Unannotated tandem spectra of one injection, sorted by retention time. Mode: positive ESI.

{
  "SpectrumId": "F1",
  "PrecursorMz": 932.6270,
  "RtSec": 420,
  "peak_list": [[220.0396,12],[341.3079,34],[627.5278,12],[629.5485,455],[801.6180,14],[812.6058,11],[813.6170,15],[848.5753,121],[874.6160,11],[878.6052,17],[896.5732,22],[896.6063,47],[914.6071,85],[932.6207,999]]
}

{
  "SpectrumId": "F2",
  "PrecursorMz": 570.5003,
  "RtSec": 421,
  "peak_list": [[271.2271,133],[283.2226,22],[299.2572,334],[307.2596,20],[311.2577,343],[313.2748,29],[327.2882,21],[339.2894,163],[493.3758,21],[535.4702,999],[552.4903,30],[552.5515,84],[553.4891,61],[570.5076,677]]
}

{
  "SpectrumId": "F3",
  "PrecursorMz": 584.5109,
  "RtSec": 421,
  "peak_list": [[283.2249,45],[284.2288,68],[285.2339,62],[311.2569,179],[312.2614,365],[313.2630,243],[338.2774,37],[339.2866,54],[340.2943,83],[341.2931,67],[548.4753,55],[549.4766,999],[567.4907,87],[584.5148,574]]
}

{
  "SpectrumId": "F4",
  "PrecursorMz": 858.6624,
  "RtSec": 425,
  "peak_list": [[184.0730,105],[630.5384,23],[675.5386,56],[771.5637,34],[799.5251,63],[800.6124,999]]
}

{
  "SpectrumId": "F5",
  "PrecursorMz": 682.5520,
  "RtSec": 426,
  "peak_list": [[227.1808,41],[289.2450,53],[293.2211,113],[311.2428,124],[337.2726,999],[341.3045,84],[361.2730,66],[363.2937,52],[385.2694,260],[647.4899,86],[647.5510,129],[647.5781,44],[665.5003,169],[665.5269,194]]
}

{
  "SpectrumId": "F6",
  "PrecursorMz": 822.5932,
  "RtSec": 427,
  "peak_list": [[184.0718,83],[185.0748,21],[394.3353,16],[639.5292,28],[679.5588,22],[680.5696,28],[681.5677,352],[763.5208,13],[763.6007,98],[764.6033,627],[822.6004,999]]
}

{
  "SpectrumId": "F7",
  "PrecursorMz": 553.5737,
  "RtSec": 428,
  "peak_list": [[252.2673,78],[253.2718,72],[264.2678,666],[265.2711,708],[282.2779,106],[283.2812,122],[505.5143,76],[517.5159,225],[535.5262,999]]
}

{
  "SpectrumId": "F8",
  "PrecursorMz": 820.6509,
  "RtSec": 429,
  "peak_list": [[184.0723,93],[393.3347,70],[679.5638,999],[762.5989,638]]
}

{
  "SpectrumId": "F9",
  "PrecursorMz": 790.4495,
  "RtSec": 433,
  "peak_list": [[86.0980,27],[124.9999,67],[184.0727,999],[185.0755,515],[186.0773,261],[525.3714,27],[788.0956,132]]
}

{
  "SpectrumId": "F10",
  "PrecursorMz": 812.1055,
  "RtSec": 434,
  "peak_list": [[125.0003,27],[184.0731,999],[810.0231,23]]
}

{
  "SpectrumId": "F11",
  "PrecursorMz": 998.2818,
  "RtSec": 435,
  "peak_list": [[223.0645,19],[281.0512,49],[341.0181,50],[355.0707,158],[371.1006,133],[429.0905,127],[445.1198,107],[503.1037,44],[720.5452,30],[812.6307,34],[947.1913,28],[963.2068,23],[963.2520,89],[998.2878,999]]
}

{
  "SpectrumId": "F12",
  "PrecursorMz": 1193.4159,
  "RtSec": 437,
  "peak_list": [[184.0692,73],[783.6407,31],[786.6088,41],[787.5981,41],[788.6146,999],[789.6172,343],[789.6448,149],[790.6183,87],[810.5600,140],[810.5966,738],[810.6331,86],[811.5901,117],[814.6273,341],[836.6082,158]]
}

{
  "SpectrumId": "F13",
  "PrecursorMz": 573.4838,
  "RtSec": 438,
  "peak_list": [[109.1010,6],[147.1143,5],[245.2274,6],[309.2781,156],[310.2811,199],[311.2551,18],[337.2763,9],[339.2842,7],[415.3273,6],[416.3467,17],[499.4489,11],[556.4988,44],[573.4867,999]]
}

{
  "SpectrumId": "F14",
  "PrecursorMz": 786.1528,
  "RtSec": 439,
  "peak_list": [[124.9997,22],[184.0722,999],[185.0756,32],[629.5503,31],[644.5567,27]]
}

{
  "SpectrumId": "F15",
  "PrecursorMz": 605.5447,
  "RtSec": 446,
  "peak_list": [[213.1642,36],[215.1440,83],[223.0510,171],[241.0637,45],[243.1743,47],[271.2067,181],[279.1154,563],[297.1258,72],[335.1768,459],[343.0886,64],[361.0984,33],[493.1910,87],[549.2502,102],[605.5484,999]]
}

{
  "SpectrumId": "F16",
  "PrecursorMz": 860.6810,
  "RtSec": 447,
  "peak_list": [[184.0723,109],[632.5739,20],[677.5475,38],[801.5355,47],[802.6318,999]]
}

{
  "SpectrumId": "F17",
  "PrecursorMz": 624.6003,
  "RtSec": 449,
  "peak_list": [[59.0631,108],[311.2575,52],[325.2711,83],[326.2800,115],[327.2746,117],[338.2799,79],[339.2855,147],[340.2874,121],[353.2705,195],[381.3003,73],[547.4660,64],[589.5049,781],[607.5237,251],[624.5986,999]]
}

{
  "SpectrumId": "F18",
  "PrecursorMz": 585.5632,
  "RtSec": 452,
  "peak_list": [[285.2422,30],[286.2451,26],[311.2581,185],[312.2618,215],[313.2738,423],[314.2770,482],[339.2892,20],[340.2924,29],[549.4882,27],[550.4898,999],[568.5008,74]]
}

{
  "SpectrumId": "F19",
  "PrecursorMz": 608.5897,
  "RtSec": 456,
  "peak_list": [[309.2436,73],[311.2545,47],[313.2737,45],[327.0789,48],[339.2905,357],[383.1400,91],[384.1475,107],[439.2019,126],[440.2068,293],[495.2645,266],[496.2681,999],[551.3228,109],[552.3280,909],[573.4868,400]]
}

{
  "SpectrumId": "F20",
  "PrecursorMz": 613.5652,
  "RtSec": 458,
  "peak_list": [[311.2592,46],[312.2626,78],[313.2663,110],[314.2734,87],[315.2774,62],[316.2787,27],[339.2837,70],[340.2931,194],[341.2958,187],[342.2965,118],[576.4998,48],[577.5170,67],[578.5088,999],[596.5284,25]]
}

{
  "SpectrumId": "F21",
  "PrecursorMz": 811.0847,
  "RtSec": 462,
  "peak_list": [[184.0735,182],[626.5756,90],[627.5867,669],[628.5885,46],[630.6162,170],[648.6204,152],[648.6464,70],[649.6271,41],[669.5808,110],[670.5905,32],[750.5833,72],[751.5793,999],[752.5220,33],[752.5816,134]]
}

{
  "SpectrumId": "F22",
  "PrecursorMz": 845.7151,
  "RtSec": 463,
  "peak_list": [[184.0732,170],[787.5961,94],[787.6651,999],[828.6932,21]]
}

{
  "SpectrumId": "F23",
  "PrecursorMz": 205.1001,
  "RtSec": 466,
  "peak_list": [[121.0291,175],[124.0862,63],[149.0219,999],[152.0945,43],[163.9633,112]]
}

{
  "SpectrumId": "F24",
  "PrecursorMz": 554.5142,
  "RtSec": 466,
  "peak_list": [[81.0689,30],[193.2020,39],[237.1861,24],[265.2787,72],[266.2752,29],[273.2583,158],[275.2805,47],[291.2623,221],[335.2928,999],[379.3257,27],[397.3286,187],[536.5394,41],[537.4798,571],[554.5140,632]]
}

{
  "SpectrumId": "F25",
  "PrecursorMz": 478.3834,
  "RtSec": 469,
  "peak_list": [[88.1134,999],[89.0667,40],[478.3767,631]]
}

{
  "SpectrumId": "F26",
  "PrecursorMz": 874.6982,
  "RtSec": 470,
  "peak_list": [[184.0729,140],[815.6967,70],[816.6119,21],[816.6959,999]]
}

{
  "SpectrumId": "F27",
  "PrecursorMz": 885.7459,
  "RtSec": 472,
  "peak_list": [[184.0728,112],[827.6993,999],[885.7445,314]]
}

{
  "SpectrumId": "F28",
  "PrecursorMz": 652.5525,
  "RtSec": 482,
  "peak_list": [[314.2746,24],[328.2928,44],[329.2926,30],[339.2913,22],[353.2688,140],[381.3004,303],[409.3346,42],[547.4705,100],[575.4987,72],[617.5376,216],[634.6286,84],[635.5453,75],[643.5223,23],[652.5562,999]]
}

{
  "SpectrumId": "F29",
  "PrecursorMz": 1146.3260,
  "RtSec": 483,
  "peak_list": [[221.0843,12],[281.0496,36],[297.0826,15],[341.0193,39],[355.0713,124],[371.1020,111],[415.0356,9],[429.0878,100],[445.1185,82],[503.1055,27],[577.1316,9],[836.1587,9],[1111.2889,100],[1146.3273,999]]
}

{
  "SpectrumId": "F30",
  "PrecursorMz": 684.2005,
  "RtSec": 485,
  "peak_list": [[147.0636,12],[207.0319,22],[221.0842,40],[267.0028,21],[281.0505,26],[295.1044,11],[341.0174,158],[355.0673,88],[371.1045,10],[400.9871,16],[429.0885,228],[445.1151,7],[489.0534,16],[684.2032,999]]
}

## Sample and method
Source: Homo sapiens
Genotype: scrambled control
Time: 24 hours
Medium: delipidated serum DMEM
Method: positive mode QTOF
Strain: HuH-7_Lok
Dose: 200 uM
Treatment: BSA-oleic acid
Material: cells
Dataset: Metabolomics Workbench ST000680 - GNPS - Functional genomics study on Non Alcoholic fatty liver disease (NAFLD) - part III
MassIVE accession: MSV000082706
